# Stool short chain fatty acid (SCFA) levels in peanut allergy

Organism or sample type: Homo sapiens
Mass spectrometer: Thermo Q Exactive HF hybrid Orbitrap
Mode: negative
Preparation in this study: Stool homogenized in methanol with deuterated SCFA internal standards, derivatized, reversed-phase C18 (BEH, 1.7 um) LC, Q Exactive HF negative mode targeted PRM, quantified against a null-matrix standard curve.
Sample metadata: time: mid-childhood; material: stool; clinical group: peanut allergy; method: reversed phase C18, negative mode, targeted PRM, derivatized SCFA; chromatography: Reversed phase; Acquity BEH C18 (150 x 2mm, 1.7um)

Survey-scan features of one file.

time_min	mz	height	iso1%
10.88	286.976	7.2e3	-
10.89	237.925	9.9e3	-
10.89	178.977	8.2e3	-
10.90	343.867	8.7e3	-
10.90	311.834	8.4e3	-
10.90	223.902	7.8e3	-
10.90	235.861	1.7e4	-
10.91	445.112	1.3e4	-
10.91	262.992	1.2e4	-
10.91	490.995	9.2e3	-
10.91	265.142	8.7e3	-
10.91	212.996	8.5e3	-
10.91	394.976	1.3e4	-
10.91	403.234	1.3e4	-
10.92	152.996	1.0e4	-
10.92	310.977	9.0e3	-
10.92	224.995	7.6e3	-
10.92	461.024	8.4e3	-
10.92	185.027	8.3e3	-
10.92	312.836	7.7e3	-
10.92	356.979	9.6e3	-
10.92	245.160	9.1e3	-
10.92	284.980	8.1e3	-
10.93	314.988	2.6e4	-
10.93	209.935	9.9e3	-
10.93	409.031	9.7e3	-
10.93	299.012	9.4e3	-
10.93	447.047	8.2e3	-
10.93	379.156	7.3e3	-
10.93	242.875	7.2e3	-
10.93	297.047	1.3e4	-
10.93	236.995	8.0e3	-
10.94	269.053	1.7e4	-
10.94	361.063	1.5e4	-
10.94	359.013	9.1e3	-
10.94	232.935	8.9e3	-
10.94	253.861	8.5e3	-
10.94	279.955	8.3e3	-
10.94	258.916	8.3e3	-
10.94	359.034	8.1e3	-
10.94	242.034	9.6e3	-
10.94	186.998	7.7e3	-
10.95	292.011	7.8e3	-
10.95	235.862	1.7e4	-
10.95	189.920	9.4e3	-
10.96	437.006	9.7e3	-
10.96	432.992	9.5e3	-
10.96	197.002	8.1e3	-
10.96	323.033	7.8e3	-
10.97	459.027	1.2e4	-
10.97	309.857	1.1e4	-
10.97	478.998	8.2e3	-
